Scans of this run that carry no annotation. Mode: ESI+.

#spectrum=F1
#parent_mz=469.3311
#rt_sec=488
|mass/charge|Relative (%)|
|:---|:---|
|466.5325|100|
|467.5419|59|
|331.6977|16|
|147.0039|16|
|238.8687|15|
|327.1700|15|
|373.1972|15|
|467.3119|14|
|277.1391|14|
|349.0786|14|
END

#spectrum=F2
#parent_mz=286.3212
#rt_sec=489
|mass/charge|Relative (%)|
|:---|:---|
|284.3301|100|
|244.2337|71|
|250.9962|69|
|111.1173|68|
|142.1248|68|
|144.1033|68|
|269.2280|68|
|108.9607|66|
|174.9580|63|
|268.3079|63|
END

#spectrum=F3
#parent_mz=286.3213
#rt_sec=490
|mass/charge|Relative (%)|
|:---|:---|
|243.2320|100|
|244.2327|38|
|284.2978|36|
|284.3273|30|
|224.8752|22|
|225.2213|21|
|214.0994|20|
|160.1312|18|
|232.1102|18|
|190.1721|18|
END

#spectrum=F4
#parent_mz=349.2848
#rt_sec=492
|mass/charge|Relative (%)|
|:---|:---|
|241.1964|100|
|347.2537|91|
|315.1206|89|
|183.1087|79|
|266.0535|76|
|306.2423|74|
|221.1128|73|
|332.2631|68|
|183.1302|67|
|289.7227|65|
END

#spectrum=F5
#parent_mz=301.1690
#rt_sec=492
|mass/charge|Relative (%)|
|:---|:---|
|223.1122|100|
|105.0709|30|
|145.0623|21|
|205.1006|21|
|224.1172|20|
|299.2110|16|
|281.1764|16|
|299.1843|14|
|166.0750|10|
|127.0538|10|
END

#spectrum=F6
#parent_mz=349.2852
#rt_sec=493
|mass/charge|Relative (%)|
|:---|:---|
|109.0605|100|
|290.1531|88|
|100.0475|86|
|193.0790|85|
|195.0776|78|
|294.3105|75|
|96.1175|74|
|110.0332|72|
|287.1809|72|
|134.0894|69|
END

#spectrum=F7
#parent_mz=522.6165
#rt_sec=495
|mass/charge|Relative (%)|
|:---|:---|
|270.3158|100|
|480.4061|89|
|145.0725|87|
|174.0326|71|
|185.1286|71|
|484.7869|67|
|187.0698|66|
|389.2600|66|
|286.3114|64|
|320.8450|64|
END

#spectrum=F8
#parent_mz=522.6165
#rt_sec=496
|mass/charge|Relative (%)|
|:---|:---|
|520.5842|100|
|520.2974|99|
|419.7310|96|
|217.0918|79|
|107.0806|78|
|301.0821|78|
|99.0429|76|
|445.3618|76|
|515.3584|76|
|301.1512|74|
END

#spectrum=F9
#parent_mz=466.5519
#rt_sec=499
|mass/charge|Relative (%)|
|:---|:---|
|225.0754|100|
|463.4432|95|
|406.2313|92|
|253.1102|82|
|365.2887|81|
|464.3465|81|
|135.0823|77|
|348.1496|76|
|315.1103|74|
|215.1054|73|
END

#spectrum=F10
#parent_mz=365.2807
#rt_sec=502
|mass/charge|Relative (%)|
|:---|:---|
|263.1615|100|
|347.2538|34|
|222.1582|31|
|251.1601|26|
|264.1667|23|
|149.0944|22|
|237.1467|12|
|223.1621|11|
|363.2553|10|
|110.0317|10|
END

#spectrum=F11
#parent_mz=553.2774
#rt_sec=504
|mass/charge|Relative (%)|
|:---|:---|
|226.9512|100|
|551.3568|80|
|359.0921|60|
|301.0336|50|
|295.0930|49|
|325.1981|49|
|250.7945|48|
|412.1934|48|
|467.6801|46|
|422.1154|45|
END

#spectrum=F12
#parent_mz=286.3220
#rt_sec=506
|mass/charge|Relative (%)|
|:---|:---|
|284.2927|100|
|219.8570|27|
|89.9564|27|
|109.0564|25|
|245.1567|24|
|284.3282|24|
|145.1229|23|
|207.1275|23|
|265.2720|23|
|278.1273|22|
END

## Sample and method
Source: Cyanobacteria
MS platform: maXis
Study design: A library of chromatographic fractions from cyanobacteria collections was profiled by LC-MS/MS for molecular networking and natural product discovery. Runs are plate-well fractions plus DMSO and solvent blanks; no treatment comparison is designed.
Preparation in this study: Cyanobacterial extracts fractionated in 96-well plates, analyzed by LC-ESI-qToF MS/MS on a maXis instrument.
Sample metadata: method: LC-ESI-qToF MS/MS, maXis
Study: Cyanobacteria
MassIVE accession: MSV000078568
